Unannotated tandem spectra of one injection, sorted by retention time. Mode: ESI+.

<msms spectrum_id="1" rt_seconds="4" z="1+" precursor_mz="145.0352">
<mz_array>60.987 78.997 84.960 97.008 104.009 118.967 121.966 122.019 126.955 145.035</mz_array>
<intensity_array>2 2 13 6 5 3 13 100 2 3</intensity_array>
</msms>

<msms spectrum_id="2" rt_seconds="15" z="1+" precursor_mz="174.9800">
<mz_array>52.917 125.002 132.080 151.938</mz_array>
<intensity_array>21 40 29 100</intensity_array>
</msms>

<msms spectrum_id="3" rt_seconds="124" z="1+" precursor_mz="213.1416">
<mz_array>88.076 113.017 129.048 131.027 131.930 145.043 147.022 149.941 179.100 195.095 195.131 196.133 197.110 213.142</mz_array>
<intensity_array>1 1 26 7 3 34 3 4 8 1 20 1 10 100</intensity_array>
</msms>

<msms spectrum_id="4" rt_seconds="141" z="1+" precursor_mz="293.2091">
<mz_array>52.898 57.070 70.962 80.965 94.927 95.049 109.065 109.101 115.964 137.095 230.875 237.113 275.200 283.804 293.209</mz_array>
<intensity_array>5 6 6 6 6 7 5 7 8 7 12 7 12 6 100</intensity_array>
</msms>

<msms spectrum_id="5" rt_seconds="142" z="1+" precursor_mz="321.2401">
<mz_array>74.065 246.855 256.844 259.726 270.796 271.823 274.853 289.832 312.993 321.241</mz_array>
<intensity_array>3 4 17 4 4 6 28 9 4 100</intensity_array>
</msms>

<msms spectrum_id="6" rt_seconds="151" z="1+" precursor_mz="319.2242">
<mz_array>62.983 115.080 152.852 198.853 221.101 244.860 254.845 272.855 319.224</mz_array>
<intensity_array>2 3 3 5 4 4 15 17 100</intensity_array>
</msms>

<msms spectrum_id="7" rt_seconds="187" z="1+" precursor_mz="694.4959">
<mz_array>57.070 327.079 383.142 384.142 439.203 495.266 496.270 503.442 551.327 607.388</mz_array>
<intensity_array>25 9 35 7 55 100 13 6 46 33</intensity_array>
</msms>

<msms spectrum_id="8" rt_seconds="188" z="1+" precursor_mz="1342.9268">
<mz_array>53.051 57.070 113.981 149.127 293.764 327.078 383.142 439.204 495.198 495.267 496.270 543.714 551.327 607.392 663.454 1063.674</mz_array>
<intensity_array>2 16 3 4 3 6 29 61 5 100 11 3 42 40 48 4</intensity_array>
</msms>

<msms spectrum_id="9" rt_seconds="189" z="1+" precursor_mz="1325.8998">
<mz_array>55.900 57.070 84.866 91.910 327.078 341.907 383.141 384.143 439.204 440.206 495.266 496.269 551.324 552.331 607.391 608.397 663.455 798.527</mz_array>
<intensity_array>2 29 3 3 11 3 34 6 66 17 100 43 28 18 26 14 6 4</intensity_array>
</msms>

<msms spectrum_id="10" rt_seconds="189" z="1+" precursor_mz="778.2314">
<mz_array>73.047 74.077 77.993 91.057 114.066 115.070 116.071 167.055 204.262 223.064 268.958 281.752 285.010 287.010 299.061 347.426 355.070 356.070 360.027 432.343</mz_array>
<intensity_array>8 3 3 18 100 18 5 7 5 7 4 4 6 4 6 4 9 9 5 4</intensity_array>
</msms>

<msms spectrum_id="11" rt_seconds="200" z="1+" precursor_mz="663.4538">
<mz_array>54.916 57.070 193.875 295.313 327.078 383.140 439.201 495.267 551.326 582.029</mz_array>
<intensity_array>5 42 6 6 32 44 60 100 32 8</intensity_array>
</msms>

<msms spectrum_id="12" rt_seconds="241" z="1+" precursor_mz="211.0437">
<mz_array>64.957 119.957 128.951 137.968 152.007 168.077</mz_array>
<intensity_array>6 100 10 13 24 41</intensity_array>
</msms>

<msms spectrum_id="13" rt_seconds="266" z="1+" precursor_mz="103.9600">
<mz_array>53.283 62.929 75.297</mz_array>
<intensity_array>3 100 3</intensity_array>
</msms>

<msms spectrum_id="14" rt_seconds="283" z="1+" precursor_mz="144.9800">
<mz_array>62.929 103.956 121.966 144.982</mz_array>
<intensity_array>20 16 100 5</intensity_array>
</msms>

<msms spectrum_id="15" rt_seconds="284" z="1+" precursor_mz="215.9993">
<mz_array>87.977 131.131 173.989 175.112</mz_array>
<intensity_array>100 3 47 3</intensity_array>
</msms>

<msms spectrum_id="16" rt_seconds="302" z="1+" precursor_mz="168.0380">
<mz_array>59.061 67.055 86.941 92.081 102.956 103.944 104.952 109.076 117.959 118.967 125.082 125.091 125.972 126.066 126.077 126.103 127.968 135.970 150.067 158.986 161.831</mz_array>
<intensity_array>4 3 6 2 6 3 6 6 100 35 17 5 3 13 6 11 6 17 11 4 3</intensity_array>
</msms>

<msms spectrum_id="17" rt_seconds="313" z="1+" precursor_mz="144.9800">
<mz_array>62.929 103.956 121.966 144.982</mz_array>
<intensity_array>19 14 100 6</intensity_array>
</msms>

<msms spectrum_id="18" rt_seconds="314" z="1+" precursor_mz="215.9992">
<mz_array>52.062 87.977 157.025 173.989</mz_array>
<intensity_array>2 100 4 50</intensity_array>
</msms>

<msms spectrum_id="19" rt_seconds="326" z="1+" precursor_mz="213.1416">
<mz_array>56.890 71.041 87.977 129.048 145.043 195.131 197.110 213.142</mz_array>
<intensity_array>3 3 3 20 25 8 6 100</intensity_array>
</msms>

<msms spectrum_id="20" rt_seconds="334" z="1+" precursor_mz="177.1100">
<mz_array>136.087 167.918 177.114</mz_array>
<intensity_array>22 5 100</intensity_array>
</msms>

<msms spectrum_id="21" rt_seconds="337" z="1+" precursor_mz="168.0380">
<mz_array>68.050 68.984 86.060 86.941 104.952 109.057 109.076 116.973 117.960 118.960 118.967 124.087 125.082 125.091 125.972 126.067 126.078 126.103 127.087 127.968 135.970</mz_array>
<intensity_array>4 3 4 16 15 4 21 5 100 4 26 4 22 13 4 6 7 19 5 8 20</intensity_array>
</msms>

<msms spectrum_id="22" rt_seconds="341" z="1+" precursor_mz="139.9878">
<mz_array>57.935 74.097 98.961 116.972 139.988</mz_array>
<intensity_array>18 3 10 100 7</intensity_array>
</msms>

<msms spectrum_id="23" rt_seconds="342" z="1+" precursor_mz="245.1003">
<mz_array>118.968 212.880 217.886 234.901 235.896 245.100</mz_array>
<intensity_array>11 9 8 8 15 100</intensity_array>
</msms>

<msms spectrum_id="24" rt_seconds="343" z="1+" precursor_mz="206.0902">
<mz_array>50.988 58.066 74.029 105.022 113.964 115.964 123.044 133.975 149.060 156.990 163.098 164.119 165.064 165.113 165.991 184.001 189.091 196.044 206.089</mz_array>
<intensity_array>3 31 3 3 19 100 7 23 6 8 5 8 5 5 8 9 16 4 26</intensity_array>
</msms>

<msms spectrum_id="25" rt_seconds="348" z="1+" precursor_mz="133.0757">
<mz_array>62.929 64.928 89.002 105.954 110.060 122.970 123.964 133.076</mz_array>
<intensity_array>8 100 3 11 7 4 82 26</intensity_array>
</msms>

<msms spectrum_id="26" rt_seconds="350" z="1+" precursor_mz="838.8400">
<mz_array>90.977 136.073 158.964 186.087 226.952 294.938 362.927 405.048 430.915 442.156 491.055 692.436</mz_array>
<intensity_array>46 2 58 2 100 4 17 2 12 2 2 2</intensity_array>
</msms>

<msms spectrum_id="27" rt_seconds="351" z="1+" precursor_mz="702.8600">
<mz_array>90.977 94.105 158.964 184.074 226.952 362.928 433.652</mz_array>
<intensity_array>54 3 56 5 100 5 3</intensity_array>
</msms>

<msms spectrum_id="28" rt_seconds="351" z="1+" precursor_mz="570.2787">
<mz_array>124.938 142.948 301.288 465.235 466.236 483.245 492.056</mz_array>
<intensity_array>41 9 4 100 7 53 5</intensity_array>
</msms>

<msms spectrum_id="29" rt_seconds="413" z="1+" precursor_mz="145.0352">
<mz_array>55.935 62.929 72.937 84.960 97.008 103.956 104.009 118.967 121.966 122.019 126.955</mz_array>
<intensity_array>2 20 2 12 4 13 3 10 99 100 7</intensity_array>
</msms>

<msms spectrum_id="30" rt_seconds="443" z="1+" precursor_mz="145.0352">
<mz_array>62.929 78.997 84.960 97.008 103.956 104.008 118.967 121.966 122.019 126.955 145.035</mz_array>
<intensity_array>3 2 14 5 3 5 3 14 100 3 2</intensity_array>
</msms>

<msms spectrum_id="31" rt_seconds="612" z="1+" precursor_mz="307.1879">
<mz_array>73.003 222.192 260.883 270.299 307.188</mz_array>
<intensity_array>6 9 14 8 100</intensity_array>
</msms>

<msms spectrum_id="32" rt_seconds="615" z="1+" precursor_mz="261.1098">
<mz_array>57.935 73.102 84.960 95.085 99.021 120.988 136.070 146.074 214.954 238.877 256.887 261.109</mz_array>
<intensity_array>5 3 13 3 3 3 3 3 3 6 13 100</intensity_array>
</msms>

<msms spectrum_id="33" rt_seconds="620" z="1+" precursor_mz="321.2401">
<mz_array>119.063 256.845 271.821 274.855 289.832 304.817 321.240</mz_array>
<intensity_array>5 10 8 27 9 7 100</intensity_array>
</msms>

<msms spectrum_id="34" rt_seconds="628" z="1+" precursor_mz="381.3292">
<mz_array>110.138 129.047 145.043 145.886 311.215 352.142 369.135 381.329</mz_array>
<intensity_array>4 6 20 5 5 4 5 100</intensity_array>
</msms>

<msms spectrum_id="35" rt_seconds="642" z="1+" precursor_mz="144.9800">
<mz_array>62.929 103.956 121.966 144.982</mz_array>
<intensity_array>18 14 100 6</intensity_array>
</msms>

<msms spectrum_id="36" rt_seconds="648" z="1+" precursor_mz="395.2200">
<mz_array>76.954 115.964 116.972 116.985 131.000 135.968 140.000 143.001 145.016 158.995 167.037 170.995 173.011 174.990 177.006 181.053 185.011 187.026 189.006 191.022 195.069 199.027 203.021 209.083 212.022 213.042 217.036 313.168 331.178 332.180 349.187</mz_array>
<intensity_array>4 6 35 21 10 5 5 7 22 24 9 20 55 56 28 22 24 22 75 7 10 9 24 8 5 6 5 52 100 10 35</intensity_array>
</msms>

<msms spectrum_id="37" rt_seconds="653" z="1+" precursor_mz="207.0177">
<mz_array>115.964 116.973 133.975 156.991 165.991 184.002</mz_array>
<intensity_array>100 4 23 5 8 11</intensity_array>
</msms>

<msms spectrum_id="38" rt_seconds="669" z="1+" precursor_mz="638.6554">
<mz_array>148.908 170.999 309.327 310.309 327.338 501.740 547.826 593.601</mz_array>
<intensity_array>6 7 13 100 26 8 7 9</intensity_array>
</msms>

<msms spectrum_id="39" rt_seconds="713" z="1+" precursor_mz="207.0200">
<mz_array>115.964 116.972 133.975 156.991 165.991 184.002</mz_array>
<intensity_array>100 3 23 5 8 12</intensity_array>
</msms>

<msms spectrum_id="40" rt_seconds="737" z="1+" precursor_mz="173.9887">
<mz_array>70.095 105.904 118.968 132.081 141.983 149.103 159.105</mz_array>
<intensity_array>19 16 100 32 21 19 24</intensity_array>
</msms>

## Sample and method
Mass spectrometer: Q Exactive
Study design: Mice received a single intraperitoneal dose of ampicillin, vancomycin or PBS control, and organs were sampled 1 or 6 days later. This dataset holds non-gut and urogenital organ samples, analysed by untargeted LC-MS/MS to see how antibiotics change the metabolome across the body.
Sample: run type: blank
Study: ABX 3D Mouse Plates 22-28
Tags: 3DMouse
